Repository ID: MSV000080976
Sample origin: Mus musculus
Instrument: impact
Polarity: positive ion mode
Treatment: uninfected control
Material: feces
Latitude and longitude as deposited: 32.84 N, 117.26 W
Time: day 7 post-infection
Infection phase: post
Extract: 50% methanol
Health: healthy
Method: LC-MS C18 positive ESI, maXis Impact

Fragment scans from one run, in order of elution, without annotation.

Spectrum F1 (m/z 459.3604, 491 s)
457.3523 (276), 457.2964 (93), 205.1259 (189), 203.1082 (92), 191.1100 (100), 189.0961 (80), 177.0974 (111), 166.0958 (84), 165.0947 (999), 163.1177 (90), 149.1391 (92), 149.1012 (88), 135.1205 (80), 121.1060 (110)

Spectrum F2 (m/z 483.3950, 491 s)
481.3679 (999), 481.2600 (355), 480.3162 (43), 399.3317 (86), 331.2664 (60), 321.2778 (140), 165.0958 (40)

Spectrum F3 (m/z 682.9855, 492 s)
651.3951 (244), 535.3124 (322), 477.2700 (261), 419.2291 (252), 389.2530 (227), 233.1768 (498), 186.1275 (278), 175.1374 (662), 157.1262 (326), 117.0957 (999), 115.0805 (228), 103.0449 (207), 99.0854 (246), 87.0481 (192)

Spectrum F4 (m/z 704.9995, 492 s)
701.4808 (261), 695.4200 (448), 579.3376 (261), 463.2549 (265), 389.2554 (276), 233.1806 (475), 186.1288 (275), 175.1378 (893), 163.1005 (248), 157.1271 (401), 117.0954 (999), 115.0801 (280), 103.0441 (342), 99.0857 (256)

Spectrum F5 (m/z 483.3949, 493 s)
481.3679 (999), 481.2756 (163), 480.3609 (87), 465.3747 (87), 454.3715 (163), 453.3697 (307), 321.2780 (361), 194.1308 (104), 187.0405 (103)

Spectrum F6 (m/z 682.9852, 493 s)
651.3940 (387), 593.3534 (314), 535.3127 (281), 447.2922 (274), 389.2550 (273), 233.1779 (587), 205.1101 (270), 175.1372 (799), 157.1262 (456), 157.1117 (251), 117.0968 (999), 108.0922 (247), 103.0447 (392), 99.0853 (292)

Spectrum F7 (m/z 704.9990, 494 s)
701.9705 (327), 701.4703 (590), 637.3849 (221), 521.2963 (176), 463.2505 (183), 233.1772 (387), 184.0770 (257), 175.1377 (668), 157.1260 (302), 157.1086 (232), 117.0960 (999), 115.0819 (176), 103.0444 (235), 99.0848 (320)

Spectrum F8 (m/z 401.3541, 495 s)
383.3338 (271), 365.3222 (79), 299.2395 (172), 149.1363 (97), 147.1217 (107), 135.1216 (90), 133.1055 (82), 123.0856 (193), 121.1057 (80), 110.0736 (92), 109.1059 (90), 109.0698 (999), 97.0701 (699), 95.0911 (119)

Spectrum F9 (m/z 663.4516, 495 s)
661.4609 (431), 607.3690 (449), 549.3273 (394), 491.2786 (292), 447.2968 (348), 433.2382 (328), 389.2528 (361), 375.2035 (463), 331.2099 (424), 233.1787 (591), 175.1370 (378), 117.0961 (999), 103.0444 (341), 99.0849 (296)

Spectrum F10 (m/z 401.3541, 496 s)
383.3334 (236), 299.2401 (130), 177.1314 (80), 161.1374 (81), 149.1373 (89), 147.1210 (87), 135.1214 (88), 133.1058 (81), 123.0848 (179), 121.1056 (93), 109.1059 (80), 109.0697 (999), 97.0699 (656), 95.0909 (81)

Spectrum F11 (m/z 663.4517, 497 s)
661.4708 (393), 607.3617 (436), 505.3409 (413), 491.2897 (286), 389.2461 (307), 375.2018 (342), 313.2060 (327), 233.1804 (370), 186.1274 (331), 175.1357 (892), 157.1261 (423), 117.0964 (999), 103.0451 (498), 99.0861 (415)

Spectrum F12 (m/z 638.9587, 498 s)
635.4227 (204), 621.3912 (224), 612.4138 (424), 563.3466 (233), 447.2580 (283), 389.2540 (434), 389.2209 (398), 331.2115 (216), 233.1788 (430), 175.1378 (535), 117.0963 (999), 117.0604 (330), 115.0796 (238), 99.0847 (221)

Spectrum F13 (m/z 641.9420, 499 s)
612.4196 (614), 563.3432 (295), 447.2953 (357), 447.2577 (319), 389.2547 (354), 389.2156 (488), 313.2043 (242), 233.1797 (413), 186.1267 (283), 175.1370 (404), 117.0955 (999), 117.0588 (525), 99.0855 (295), 87.0482 (298)

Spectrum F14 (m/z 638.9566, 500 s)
635.4363 (262), 622.3874 (183), 612.9177 (208), 612.4158 (292), 563.3400 (386), 505.2996 (301), 447.2602 (304), 390.2251 (245), 389.2191 (498), 313.2000 (300), 233.1775 (369), 175.1363 (605), 117.0953 (999), 117.0590 (325)

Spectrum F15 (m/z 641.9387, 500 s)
621.3878 (602), 612.9267 (513), 612.4194 (663), 563.3365 (466), 505.2957 (505), 447.2883 (406), 447.2573 (522), 389.2508 (460), 389.2192 (626), 233.1806 (382), 175.1371 (999), 117.0957 (930), 117.0611 (514), 99.0862 (378)

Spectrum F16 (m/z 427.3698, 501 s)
231.1431 (42), 219.1405 (44), 205.1260 (173), 203.1099 (80), 191.1097 (111), 177.0947 (134), 166.1002 (79), 165.0955 (999), 163.1175 (80), 149.1009 (185), 109.1060 (47)

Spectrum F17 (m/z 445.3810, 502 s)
427.3623 (81), 231.1424 (85), 219.1426 (74), 205.1256 (192), 203.1096 (130), 191.1102 (148), 179.1109 (59), 177.0946 (88), 175.1160 (44), 166.0972 (80), 165.0952 (999), 163.1150 (113), 149.1016 (118), 109.0712 (45)

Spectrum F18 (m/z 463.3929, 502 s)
428.3596 (84), 427.3586 (205), 345.2815 (47), 231.1401 (87), 219.1448 (73), 205.1256 (183), 203.1114 (84), 191.1106 (106), 189.1320 (41), 177.0955 (140), 166.0979 (115), 165.0952 (999), 163.1156 (73), 149.1015 (86)

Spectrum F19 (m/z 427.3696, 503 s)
205.1268 (130), 203.1123 (93), 191.1107 (136), 177.0955 (187), 175.1156 (82), 166.0987 (103), 165.0951 (999), 163.1160 (57), 151.0824 (45), 149.0996 (92), 137.0988 (58), 109.1042 (57), 83.0910 (51), 69.0751 (44)

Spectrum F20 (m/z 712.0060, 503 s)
709.4359 (309), 651.3884 (276), 593.3544 (249), 535.3094 (240), 389.2543 (337), 313.2018 (224), 233.1774 (445), 186.1300 (329), 175.1373 (901), 157.1261 (440), 147.0712 (240), 117.0959 (999), 115.0804 (311), 99.0857 (380)

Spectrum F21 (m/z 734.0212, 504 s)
637.3817 (248), 579.3368 (176), 521.2980 (241), 505.3348 (201), 447.2932 (200), 291.2188 (193), 233.1780 (346), 175.1379 (666), 157.1256 (271), 117.0959 (999), 115.0798 (266), 108.0907 (254), 103.0435 (210), 99.0859 (336)

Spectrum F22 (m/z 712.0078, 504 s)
709.4318 (256), 593.3548 (314), 535.3094 (330), 447.2964 (251), 389.2527 (368), 233.1777 (470), 205.1111 (255), 186.1298 (264), 175.1372 (872), 157.1269 (379), 117.0961 (999), 115.0802 (375), 103.0436 (368), 99.0855 (350)

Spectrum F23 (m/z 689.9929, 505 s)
607.3665 (188), 491.2877 (206), 433.2423 (247), 389.2546 (213), 313.1993 (200), 233.1806 (379), 186.1298 (310), 175.1366 (901), 157.1266 (391), 157.1074 (255), 117.0965 (999), 108.0915 (331), 103.0439 (288), 87.0495 (241)

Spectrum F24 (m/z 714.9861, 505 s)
709.4318 (491), 651.3914 (520), 593.3514 (371), 477.2657 (412), 447.2923 (425), 419.2277 (420), 389.2531 (496), 233.1779 (525), 175.1367 (625), 157.1256 (452), 157.1076 (505), 117.0964 (999), 103.0437 (444), 99.0855 (413)

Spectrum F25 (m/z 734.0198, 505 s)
730.4884 (705), 729.9935 (270), 637.3804 (278), 505.3334 (283), 389.2549 (312), 306.2819 (293), 233.1787 (302), 186.1263 (261), 175.1370 (823), 157.1261 (463), 117.0949 (999), 115.0793 (328), 103.0423 (281), 99.0857 (379)

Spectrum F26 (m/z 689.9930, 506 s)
665.4101 (263), 607.3680 (265), 491.2873 (265), 447.2955 (221), 433.2413 (256), 389.2527 (341), 375.1977 (220), 233.1759 (338), 175.1365 (565), 161.0848 (240), 117.0959 (999), 115.0803 (238), 103.0434 (353), 87.0500 (304)

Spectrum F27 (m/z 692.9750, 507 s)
666.4108 (295), 665.4114 (439), 607.3695 (366), 549.3232 (329), 491.2788 (332), 433.2417 (256), 389.2529 (378), 375.1974 (268), 233.1776 (455), 175.1371 (731), 157.1275 (371), 117.0953 (999), 103.0436 (324), 99.0858 (280)

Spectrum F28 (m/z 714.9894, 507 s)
709.4402 (321), 535.3077 (398), 447.2928 (410), 419.2272 (324), 389.2534 (318), 361.1829 (395), 233.1789 (494), 186.1282 (505), 175.1350 (748), 157.1281 (429), 157.1075 (331), 117.0953 (999), 103.0432 (360), 99.0869 (354)

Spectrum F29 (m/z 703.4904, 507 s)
700.4396 (662), 699.9529 (364), 651.3973 (192), 505.3391 (229), 313.1991 (243), 233.1781 (281), 186.1279 (184), 177.1170 (217), 175.1381 (963), 133.0897 (293), 117.0961 (999), 115.0797 (221), 108.0915 (252), 99.0869 (217)

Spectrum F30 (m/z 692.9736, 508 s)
691.4680 (309), 665.4120 (357), 607.3653 (412), 549.3271 (384), 447.2861 (414), 433.2452 (514), 389.2542 (385), 233.1806 (450), 175.1381 (999), 157.1271 (499), 131.0770 (364), 117.0961 (860), 103.0451 (329), 89.0664 (369)
